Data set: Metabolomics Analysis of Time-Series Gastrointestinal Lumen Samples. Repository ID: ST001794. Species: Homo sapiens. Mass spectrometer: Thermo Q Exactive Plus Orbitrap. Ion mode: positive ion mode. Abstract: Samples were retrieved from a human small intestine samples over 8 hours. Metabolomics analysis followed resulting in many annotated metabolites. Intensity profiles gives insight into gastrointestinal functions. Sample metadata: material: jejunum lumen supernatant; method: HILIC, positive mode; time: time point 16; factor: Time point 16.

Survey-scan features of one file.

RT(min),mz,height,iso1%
0.40,88.1122,9.0e5,-
0.40,135.1018,6.5e5,-
0.41,60.0447,9.0e5,-
0.41,198.1771,2.8e5,-
0.43,77.0386,1.6e6,-
0.43,214.1481,6.1e5,-
0.43,123.0999,9.8e5,-
0.44,60.0447,9.1e5,-
0.44,88.1122,9.1e5,-
0.46,135.1018,7.1e5,-
0.48,74.0966,2.6e6,-
0.48,144.9824,1.4e6,-
0.49,135.1018,7.1e5,-
0.50,60.0447,8.3e5,-
0.50,214.0333,6.0e5,-
0.51,124.0871,3.1e5,-
0.51,88.1122,8.7e5,-
0.52,111.0918,3.3e5,-
0.53,92.0370,3.2e5,-
0.53,214.1504,4.1e5,-
0.53,135.1018,7.8e5,-
0.54,77.0386,1.8e6,9
0.54,60.0447,8.7e5,-
0.54,88.1122,9.1e5,-
0.54,61.0399,5.3e5,-
0.56,116.1435,2.6e5,-
0.56,102.1279,1.2e6,-
0.58,144.9824,1.3e6,-
0.58,118.0654,2.5e6,-
0.60,61.0399,5.7e5,-
0.60,214.0312,5.7e5,-
0.61,77.0387,1.8e6,-
0.62,214.0356,4.4e5,8
0.62,101.0792,6.4e5,-
0.62,214.1463,6.3e5,11
0.62,214.0291,3.2e5,-
0.62,88.1122,9.6e5,-
0.63,60.0447,9.4e5,-
0.63,61.0399,5.9e5,-
0.64,135.1018,7.7e5,-
0.64,123.1003,8.4e5,-
0.65,214.1442,3.9e5,-
0.66,101.0794,5.9e5,-
0.66,74.0965,2.6e6,-
0.67,88.1122,8.8e5,-
0.68,144.9824,1.3e6,-
0.70,101.0792,6.2e5,-
0.70,74.0965,2.5e6,-
0.71,88.1123,8.8e5,-
0.71,61.0399,5.6e5,-
0.71,124.0871,3.6e5,-
0.72,74.0965,2.5e6,-
0.72,88.1122,8.9e5,-
0.72,135.1018,8.6e5,-
0.72,214.0344,5.8e5,-
0.73,74.0966,2.5e6,-
0.73,102.1281,1.2e6,-
0.75,214.1471,5.7e5,-
0.76,60.0447,8.5e5,-
0.76,214.0309,5.0e5,-
0.77,74.0965,2.6e6,-
0.77,77.0386,1.8e6,-
0.77,60.0447,9.2e5,3
0.77,61.0399,6.7e5,-
0.79,102.1280,1.4e6,-
0.79,144.9824,1.2e6,-
0.79,88.1122,8.6e5,-
0.80,101.0792,6.7e5,-
0.80,135.1018,7.9e5,-
0.81,214.0743,4.3e5,-
0.81,101.0797,5.0e5,4
0.81,214.1501,4.6e5,-
0.81,214.1021,9.5e5,-
0.81,214.0331,6.5e5,-
0.81,114.0916,4.5e5,-
0.82,102.1279,1.4e6,-
0.82,123.1003,7.7e5,-
0.83,74.0966,2.4e6,-
0.83,77.0386,1.7e6,8
0.83,88.1122,8.4e5,-
0.83,144.9824,1.3e6,-
0.83,124.0872,3.9e5,-
0.84,214.0360,3.7e5,-
0.85,135.1018,8.5e5,-
0.86,74.0965,2.5e6,-
0.87,77.0387,1.5e6,-
0.87,491.2929,6.7e5,29
0.87,536.3506,3.3e5,30
0.88,88.1122,8.4e5,-
0.88,61.0399,5.4e5,-
0.89,60.0447,8.8e5,-
0.89,88.1122,8.1e5,-
0.89,214.1502,4.2e5,-
0.90,74.0966,2.4e6,-
0.91,88.1122,8.8e5,-
0.91,60.0447,8.2e5,-
0.91,214.0320,5.9e5,-
0.91,214.1442,4.2e5,-
0.92,74.0965,2.5e6,-
0.92,88.1122,8.2e5,-
0.93,758.2232,2.9e5,62
0.94,684.2041,4.8e5,70
0.94,610.1853,9.7e5,48
0.94,647.4603,6.4e5,51
0.94,358.0599,2.9e5,-
0.94,685.4370,2.9e5,44
0.95,214.0361,3.2e5,-
0.95,425.0181,6.0e5,22
0.95,469.3296,2.7e5,27
0.96,74.0966,2.1e6,-
0.96,149.0237,1.3e6,9
0.96,152.0709,4.0e5,-
0.96,419.3165,3.5e5,18
0.96,245.0122,3.2e5,-
0.97,391.2848,4.0e5,26
0.98,229.0866,5.8e5,-
0.98,308.2074,2.9e5,-
0.98,219.1018,2.9e5,-
0.98,74.0966,2.3e6,-
0.98,279.1598,8.1e5,-
0.98,269.2481,7.2e5,-
0.98,255.2323,5.9e5,-
0.98,324.2176,4.7e5,12
0.98,286.2747,4.4e5,-
0.98,283.2638,3.2e5,-
0.98,314.3059,3.1e5,-
0.98,300.2905,2.9e5,-
0.99,236.2225,8.7e5,13
0.99,241.2166,4.7e5,-
0.99,334.0598,4.0e5,-
0.99,272.2589,2.9e5,-
1.00,219.1958,1.1e6,-
1.00,227.2010,6.6e5,-
1.00,290.1969,4.5e5,-
1.00,304.2126,4.3e5,-
1.00,92.0371,4.2e5,-
1.00,273.1704,4.0e5,-
1.00,318.2282,4.0e5,-
1.00,293.2482,2.8e5,-
1.00,213.1854,2.8e5,-
1.01,292.1761,2.2e6,16
1.01,267.1726,1.9e6,12
1.01,304.1762,1.4e6,14
1.01,320.2075,5.8e5,-
1.01,113.0599,5.3e5,-
1.01,215.1279,5.3e5,-
1.01,98.9844,5.0e5,-
1.01,324.2539,4.4e5,33
1.01,312.2305,3.3e5,-
1.01,265.1045,2.3e6,11
1.01,205.0864,1.6e6,13
1.01,340.2490,1.2e6,22
1.01,368.2802,7.5e5,-
1.01,334.3322,6.6e5,-
1.01,307.2274,6.2e5,21
1.01,352.2854,6.0e5,-
1.01,265.2169,5.4e5,-
1.01,291.2324,4.6e5,-
1.01,306.1918,3.6e5,-
1.01,352.0855,3.4e5,-
1.01,237.1856,3.3e5,-
1.01,289.2168,3.2e5,23
1.02,306.3009,2.2e6,22
1.02,289.2743,1.6e6,16
1.02,285.0434,1.2e6,13
1.02,278.1605,9.6e5,-
1.02,300.1600,5.6e5,25
1.02,214.0365,2.6e5,-
1.02,306.0648,2.6e5,-
1.03,254.2121,9.9e5,-
1.03,248.1498,7.4e5,-
1.03,350.3272,6.5e5,-
1.03,326.2696,6.1e5,-
1.03,275.2586,5.9e5,-
1.03,675.6772,5.0e5,-
1.03,277.1289,3.9e5,-
1.03,272.2226,3.6e5,-
1.03,171.1020,3.6e5,-
1.03,313.1189,3.4e5,-
1.03,256.2277,3.1e5,-
1.03,234.1341,2.7e5,-
1.04,191.1434,1.8e6,14
1.04,173.1329,1.6e6,11
1.04,209.1780,1.4e6,12
1.04,107.0705,1.3e6,-
1.04,95.0857,8.4e5,-
1.04,408.3091,8.3e5,20
1.04,163.1484,8.3e5,-
1.04,170.1542,6.5e5,-
1.04,181.1590,5.9e5,-
1.04,81.0700,5.7e5,-
1.04,417.3693,5.7e5,-
1.04,233.1323,5.6e5,-
1.04,211.1698,5.0e5,-
1.04,261.2430,5.0e5,-
1.04,193.1592,4.6e5,-
1.04,771.6473,4.5e5,-
1.04,227.1645,4.2e5,-
1.04,233.0120,4.1e5,-
1.04,242.1754,4.0e5,-
